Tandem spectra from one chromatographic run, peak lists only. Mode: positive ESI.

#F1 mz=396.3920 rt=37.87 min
strong (>30%): 222.998
medium (5-30%): 241.024 306.313 379.390
weak (<5%): 310.897 336.347 337.335 361.387

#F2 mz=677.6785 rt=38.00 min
strong (>30%): 338.343 339.346 340.332
weak (<5%): 322.334

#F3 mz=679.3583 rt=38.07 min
strong (>30%): 594.174 619.292 621.212 623.292 661.296 662.462
medium (5-30%): 339.368 340.234 410.214 419.084 437.339 473.163 477.840 501.328 511.495 521.570 537.810 549.436 591.515 597.323 606.172 607.400 617.664 622.009 635.090 641.386 643.607 644.591

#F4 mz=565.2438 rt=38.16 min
strong (>30%): 509.245
medium (5-30%): 271.203 335.191 371.078 453.197 547.540
weak (<5%): 279.057

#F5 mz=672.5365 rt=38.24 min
strong (>30%): 475.429 560.473
medium (5-30%): 363.280 501.474 612.590
weak (<5%): 500.461 657.665

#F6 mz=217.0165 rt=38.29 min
strong (>30%): 155.088 157.071 173.098 199.163
medium (5-30%): 111.040 161.163 173.990 176.045
weak (<5%): 114.014 128.958

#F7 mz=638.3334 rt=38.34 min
strong (>30%): 526.181 582.243
medium (5-30%): 393.085 394.089 525.177 581.242
weak (<5%): 311.293

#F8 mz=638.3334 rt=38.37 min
strong (>30%): 582.313
medium (5-30%): 581.364 621.477
weak (<5%): 526.304 620.420

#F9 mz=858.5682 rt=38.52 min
strong (>30%): 673.678 771.645 773.163 840.592
medium (5-30%): 574.492 630.975 640.685 651.596 659.784 689.520 737.609 738.695 745.321 746.801 760.703 774.272 777.070 796.014 797.010 798.504 800.597 814.116 817.792 820.514 823.686 826.768 827.580 841.700

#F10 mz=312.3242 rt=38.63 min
strong (>30%): 277.244 294.183 295.316
medium (5-30%): 85.102 123.149 127.023 128.966 138.084 151.127 152.055 168.972 199.181 207.006 209.070 222.084 227.027 230.115 252.177 253.203 256.216 257.269 258.283 266.147 267.004 268.188 270.238 271.258 284.293

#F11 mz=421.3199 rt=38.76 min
strong (>30%): 127.052 128.088 276.139 277.110 295.230 403.373
medium (5-30%): 71.086 85.078 86.086 129.115 137.088 148.979 149.976 151.019 275.097 291.201 293.239 294.212 335.794 355.396 361.209 363.320 365.166 376.412 377.302 385.376 404.399
weak (<5%): 386.401

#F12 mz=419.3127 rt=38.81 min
strong (>30%): 127.046 275.087 293.169
medium (5-30%): 71.043 85.057 141.089 148.963 261.090 289.167
weak (<5%): 113.060

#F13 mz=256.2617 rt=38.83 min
strong (>30%): 221.243 238.146 239.128
medium (5-30%): 102.080 116.094 185.125 196.127 214.229 220.255
weak (<5%): 123.002 129.049 158.113 171.082 172.217

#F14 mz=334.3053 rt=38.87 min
strong (>30%): 249.868 316.225
medium (5-30%): 70.076 97.072 109.054 123.958 147.936 163.974 192.990 196.188 211.902 222.031 223.168 233.181 258.245 261.971 264.119 283.171 288.334 290.189 292.107 299.217 317.278
weak (<5%): 185.005 200.178

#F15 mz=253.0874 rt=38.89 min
strong (>30%): 193.057 195.010 211.024 235.201
medium (5-30%): 59.026 123.077 137.148 138.132 169.012 175.094 178.064 179.171 196.228 207.209 217.138 225.105
weak (<5%): 125.086 127.101 151.111 155.077 177.099 218.206

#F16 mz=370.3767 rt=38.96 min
strong (>30%): 195.035
medium (5-30%): 116.968 268.949 300.325 310.996 329.006 352.356
weak (<5%): 128.953 282.315 353.042

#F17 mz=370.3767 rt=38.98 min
strong (>30%): 328.972 352.376 370.380
medium (5-30%): 195.031 282.320 295.015 310.310 311.193 325.405 353.166
weak (<5%): 324.315

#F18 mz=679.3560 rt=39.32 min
strong (>30%): 594.134 619.743 660.747 661.564 662.484
medium (5-30%): 185.138 270.901 312.305 313.362 341.259 367.311 375.206 384.999 449.521 507.804 553.462 593.006 595.097 597.296 619.083 621.227 623.675 633.543 635.392 636.530 642.691 643.678 664.865

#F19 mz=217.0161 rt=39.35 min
strong (>30%): 155.079 157.038 173.059 199.105
medium (5-30%): 110.937 121.112 147.150 175.160 175.917 200.110
weak (<5%): 129.000 187.195 198.248

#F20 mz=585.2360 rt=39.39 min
strong (>30%): 211.168 567.472 568.264
medium (5-30%): 339.950 445.448
weak (<5%): 472.469 473.484 525.367

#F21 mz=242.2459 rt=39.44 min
strong (>30%): 224.276 225.143
medium (5-30%): 88.035 102.103 141.012 142.173 144.148 154.066 167.175 168.099 179.068 182.117 197.180 197.983 199.126 200.128 201.077 201.936 206.193 207.014 214.930
weak (<5%): 126.100

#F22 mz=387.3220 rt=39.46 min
strong (>30%): 201.052
medium (5-30%): 173.043 219.058 369.333
weak (<5%): 331.121

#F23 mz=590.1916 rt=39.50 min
strong (>30%): 590.194
medium (5-30%): 128.952 133.085 141.047 147.045 165.091 188.871 251.747 265.264 448.541 584.894
weak (<5%): 260.055

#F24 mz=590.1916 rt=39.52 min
strong (>30%): 571.572 572.587 573.553
medium (5-30%): 291.182 450.207 470.238 505.150 516.532 529.317 530.643 531.700 532.646 545.693 554.652 558.620
weak (<5%): 154.098 488.135 502.683 544.548 555.551

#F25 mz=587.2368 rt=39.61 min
strong (>30%): 569.490 570.180
medium (5-30%): 211.085 212.223 341.110 341.941 447.491 474.452 475.385 529.263 568.580
weak (<5%): 527.068

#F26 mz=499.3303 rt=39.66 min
strong (>30%): 443.269
medium (5-30%): 387.207 499.332

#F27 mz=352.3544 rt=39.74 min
strong (>30%): 317.379 335.398
medium (5-30%): 184.239 212.193 226.238 240.222 254.280 282.313
weak (<5%): 156.119

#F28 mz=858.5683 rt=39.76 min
strong (>30%): 673.690 771.662 800.779 840.739
medium (5-30%): 467.235 591.390 598.624 601.239 651.740 670.790 743.867 755.126 759.700 764.700 772.839 773.594 787.431 794.679 795.650 798.800 799.936 813.397 815.736 816.651 827.851 828.549 841.670 850.687

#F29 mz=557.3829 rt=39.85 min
strong (>30%): 90.033 128.953 381.160 421.327 425.071 512.579 523.447 540.479
medium (5-30%): 100.086 151.046 165.852 295.705 326.312 411.155

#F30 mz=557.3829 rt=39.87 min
strong (>30%): 539.513 540.556
medium (5-30%): 193.058 293.301 329.113 371.248 425.126 427.386 445.255 472.547 473.196 481.536 483.339 487.570 497.447 498.343 499.432 501.407 511.505 512.931 514.165 515.730 518.050 521.500 522.513 523.529 538.703 541.631

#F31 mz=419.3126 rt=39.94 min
strong (>30%): 127.041 275.058 293.140
medium (5-30%): 71.062 85.053 148.935

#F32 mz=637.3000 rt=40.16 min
strong (>30%): 525.177 581.240
medium (5-30%): 337.023 393.085 637.301

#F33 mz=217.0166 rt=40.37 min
strong (>30%): 155.155 157.114 173.018 199.055
medium (5-30%): 111.128 129.075 147.164 158.114 161.033 175.057 176.082
weak (<5%): 133.157

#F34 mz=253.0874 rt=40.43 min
strong (>30%): 193.017 195.105 211.044 235.166
medium (5-30%): 59.046 111.074 138.123 155.127 169.122 189.219 196.252 207.259 217.177 236.229
weak (<5%): 128.953 175.019 211.909

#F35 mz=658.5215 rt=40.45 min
strong (>30%): 475.403 546.420
medium (5-30%): 138.048 630.578

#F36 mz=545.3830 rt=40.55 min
strong (>30%): 527.494
medium (5-30%): 391.408 404.428 457.393 460.265 461.171 463.697 485.230 486.258 487.134 489.293 499.485 500.773 509.463 526.520 528.548
weak (<5%): 128.918 137.980 215.024 488.083

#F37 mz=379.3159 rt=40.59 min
strong (>30%): 361.256
medium (5-30%): 109.074 123.101 125.061 193.213 221.157 253.228 291.229 295.222 319.283 323.355 343.297 362.163 370.795
weak (<5%): 127.120 137.092 179.201 305.370 321.297 335.126 337.410

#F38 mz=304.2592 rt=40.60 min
strong (>30%): 304.260
weak (<5%): 164.921

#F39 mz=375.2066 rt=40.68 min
strong (>30%): 319.144 375.207
medium (5-30%): 263.082

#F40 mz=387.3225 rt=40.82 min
strong (>30%): 201.082
medium (5-30%): 173.043 219.074 243.129 369.441

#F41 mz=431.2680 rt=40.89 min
strong (>30%): 375.253
medium (5-30%): 125.040 321.026 413.387
weak (<5%): 289.089 307.275

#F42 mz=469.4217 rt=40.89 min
strong (>30%): 95.085 97.101 109.099 109.879 128.953 159.033 257.790 265.039 280.214 329.170 413.054
medium (5-30%): 100.107 106.909 187.777 228.913

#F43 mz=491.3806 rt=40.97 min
strong (>30%): 433.358 473.445
medium (5-30%): 179.065 270.221 357.297 389.369 403.346 407.289 419.470 429.427 431.316 435.364 449.270 455.312 463.559 474.342
weak (<5%): 239.041 363.435 401.461 415.246 420.440

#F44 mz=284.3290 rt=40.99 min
strong (>30%): 249.224 267.256 284.329
medium (5-30%): 247.206 248.247 266.238

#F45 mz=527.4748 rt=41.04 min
strong (>30%): 123.080 163.111 279.021 389.817 448.448
medium (5-30%): 108.974 128.952 142.128 160.024 202.767 231.942 231.969 248.098 445.843 446.146 446.997

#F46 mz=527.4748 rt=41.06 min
strong (>30%): 471.268 509.426 510.452 519.066
medium (5-30%): 195.217 284.179 298.218 365.314 366.249 387.163 393.065 397.310 413.326 415.274 427.375 429.289 437.520 439.194 442.198 443.138 453.509 467.349 469.416 470.359 472.339 482.588 483.583 495.392

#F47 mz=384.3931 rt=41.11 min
strong (>30%): 310.309 323.329 366.371
medium (5-30%): 103.075 128.953
weak (<5%): 354.371

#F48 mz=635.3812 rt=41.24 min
strong (>30%): 457.249 579.318
medium (5-30%): 513.288
weak (<5%): 523.291

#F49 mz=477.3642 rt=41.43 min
strong (>30%): 459.441 460.409
medium (5-30%): 357.132 389.391 417.265 418.320 419.332 421.414 431.450 433.728 441.475
weak (<5%): 401.403 405.446 445.464 449.517

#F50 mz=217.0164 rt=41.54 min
strong (>30%): 155.051 157.061 173.105 199.027
medium (5-30%): 95.110 129.092 133.174 153.170 158.001 174.170 175.057 175.933
weak (<5%): 111.133 114.154 114.976

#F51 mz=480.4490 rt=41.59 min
strong (>30%): 461.723 462.462 463.450
medium (5-30%): 339.322 395.106 406.467 419.686 420.430 421.448 422.402 424.363 434.485 435.343 436.884 437.733 444.431 445.503
weak (<5%): 123.055 195.154 451.440

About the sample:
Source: Homo sapiens
Instrument: LTQ Orbitrap Velos
Time: 18 hours
Method: lipidomics, positive mode
Treatment: icMERS-CoV infection
Material: Calu-3 2B4 cells
Title: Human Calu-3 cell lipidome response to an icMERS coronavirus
